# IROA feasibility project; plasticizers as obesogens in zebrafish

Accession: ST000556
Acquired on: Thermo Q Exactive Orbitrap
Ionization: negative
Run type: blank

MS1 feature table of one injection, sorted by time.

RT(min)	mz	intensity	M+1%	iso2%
17.06	141.046	2.2e4	-	-
17.06	166.028	2.1e4	-	-
17.06	103.006	1.8e4	-	-
17.06	151.017	1.4e4	-	-
17.06	108.009	1.3e4	-	-
17.07	139.030	3.7e4	-	-
17.07	133.945	3.6e4	-	-
17.07	124.944	2.9e4	-	-
17.07	164.026	2.8e4	-	-
17.07	137.014	2.8e4	-	-
17.07	100.006	1.8e4	-	-
17.07	167.049	1.8e4	-	-
17.07	112.019	1.8e4	-	-
17.07	123.937	1.4e4	-	-
17.07	178.041	1.2e4	-	-
17.07	129.010	1.1e4	-	-
17.07	147.960	6.8e3	-	-
17.07	182.023	6.1e3	-	-
17.07	190.016	6.1e3	-	-
17.07	105.016	5.7e3	-	-
17.07	124.007	5.4e3	-	-
17.07	94.036	6.5e3	-	-
17.07	80.974	3.5e4	-	-
17.07	82.971	2.0e4	-	-
17.08	139.018	1.0e4	-	-
17.08	128.047	9.6e3	-	-
17.09	125.929	1.2e4	-	-
17.09	119.942	8.9e3	-	-
17.09	139.955	8.6e3	-	-
17.09	135.937	8.0e3	-	-
17.09	162.983	7.8e3	-	-
17.09	115.944	7.8e3	-	-
17.09	112.015	2.3e4	-	-
17.09	114.031	1.4e4	-	-
17.10	94.040	4.0e4	-	-
17.10	74.003	3.4e4	-	-
17.10	115.051	1.3e4	-	-
17.10	86.024	1.2e4	-	-
17.10	99.925	9.8e3	-	-
17.10	86.003	8.0e3	-	-
17.10	116.928	7.4e3	-	-
17.10	78.918	7.3e3	-	-
17.10	114.022	7.6e3	-	-
17.10	118.993	7.1e3	-	-
17.12	80.916	7.2e3	-	-
17.14	207.979	5.4e3	-	-
17.14	73.016	7.0e3	-	-
17.14	126.905	5.9e3	-	-
17.15	192.992	6.9e3	-	-
17.18	88.006	2.6e4	-	-
17.22	83.996	9.7e3	-	-
17.25	90.009	4.2e4	-	-
17.28	88.006	1.3e4	-	-
